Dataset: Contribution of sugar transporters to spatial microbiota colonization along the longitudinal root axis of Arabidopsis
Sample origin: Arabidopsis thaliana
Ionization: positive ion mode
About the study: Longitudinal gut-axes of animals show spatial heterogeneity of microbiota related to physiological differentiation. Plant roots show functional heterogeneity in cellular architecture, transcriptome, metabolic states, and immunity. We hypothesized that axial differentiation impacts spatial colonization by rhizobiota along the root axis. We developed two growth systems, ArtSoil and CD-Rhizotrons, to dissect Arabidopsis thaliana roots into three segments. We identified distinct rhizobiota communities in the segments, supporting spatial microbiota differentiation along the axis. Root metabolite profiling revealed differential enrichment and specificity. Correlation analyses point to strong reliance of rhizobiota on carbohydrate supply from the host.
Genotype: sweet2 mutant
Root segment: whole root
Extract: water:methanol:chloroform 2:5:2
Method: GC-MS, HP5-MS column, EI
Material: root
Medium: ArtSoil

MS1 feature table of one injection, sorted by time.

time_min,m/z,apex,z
15.63,271.2,1.0e4,1
15.63,173.1,7.1e3,-
15.63,112.1,6.6e3,-
15.63,70.1,6.4e3,-
15.63,216.1,5.8e3,-
15.63,107.0,5.8e3,-
15.63,241.1,5.6e3,1
15.63,157.0,5.6e3,-
15.63,199.1,5.5e3,1
15.63,195.1,4.5e3,-
15.63,230.1,4.4e3,-
15.63,255.1,4.0e3,-
15.63,86.0,3.8e3,-
15.63,155.0,3.6e3,-
15.63,91.0,3.5e3,-
15.63,231.1,3.1e3,-
15.63,139.1,2.9e3,-
15.63,209.1,2.9e3,-
15.63,311.2,2.8e3,-
15.63,153.0,2.4e3,-
15.63,275.0,2.2e3,-
15.63,141.0,2.1e3,-
15.63,228.1,2.0e3,-
15.63,214.1,1.9e3,-
15.63,137.1,1.8e3,-
15.63,256.0,1.5e3,-
15.64,204.1,6.2e3,-
15.64,169.0,4.4e3,-
15.64,167.0,1.7e3,-
15.64,331.1,2.8e3,-
15.64,332.1,1.6e3,-
15.65,259.1,2.2e3,-
15.70,277.1,2.6e3,-
15.70,335.1,2.3e3,1
15.70,282.2,2.0e3,-
15.70,292.1,1.1e4,1
15.70,333.1,1.0e4,-
15.70,319.1,8.7e3,1
15.70,306.1,3.2e3,-
15.70,435.1,1.7e3,1
15.71,205.1,1.0e4,-
15.71,334.1,3.9e3,-
15.71,307.1,3.3e3,1
15.71,433.1,2.1e3,1
15.71,359.1,2.1e3,1
15.71,305.1,8.3e3,-
15.72,318.1,1.9e3,-
15.72,201.1,3.2e3,-
15.73,234.0,3.5e3,1
15.73,206.0,2.0e3,-
15.74,264.0,1.8e3,-
15.74,204.1,9.1e3,-
15.74,220.0,2.4e3,-
15.79,144.0,2.3e3,-
15.79,232.0,1.8e3,-
15.84,302.1,1.6e3,-
15.87,289.1,1.7e3,1
15.88,156.1,6.8e3,-
15.88,155.0,3.4e3,-
15.88,354.1,5.7e3,1
15.92,333.1,5.5e3,1
15.92,292.1,2.5e3,-
15.93,143.9,1.6e3,-
15.94,101.0,8.8e3,-
15.94,188.1,5.3e3,-
15.94,174.0,3.7e3,-
15.94,86.0,2.3e3,-
15.94,187.1,3.1e3,-
15.94,175.0,3.1e3,-
15.94,201.0,2.4e3,-
15.94,285.0,2.2e3,-
15.94,357.1,1.5e3,-
15.94,359.1,1.4e4,1
15.94,374.2,1.2e4,1
15.94,173.0,7.1e3,-
15.94,172.0,4.9e3,-
15.94,115.0,3.9e3,-
15.94,99.0,3.1e3,-
15.94,242.0,2.6e3,-
15.95,116.0,6.1e3,-
15.95,132.0,4.7e3,-
15.95,200.0,1.6e3,-
15.95,171.0,6.1e3,-
15.96,66.9,2.1e3,-
15.99,214.0,1.6e3,-
16.00,144.0,2.5e3,-
16.00,211.0,1.7e3,-
16.00,199.0,1.6e3,-
16.00,227.0,9.9e3,1
16.00,130.0,8.8e3,-
16.00,186.0,7.0e3,-
16.00,202.1,6.6e3,-
16.00,158.0,4.7e3,-
16.00,213.0,4.5e3,-
16.00,84.0,4.1e3,-
16.00,128.0,3.7e3,-
16.00,185.0,2.8e3,-
16.00,216.1,2.8e3,-
16.00,241.0,2.1e3,-
16.00,200.0,2.0e3,-
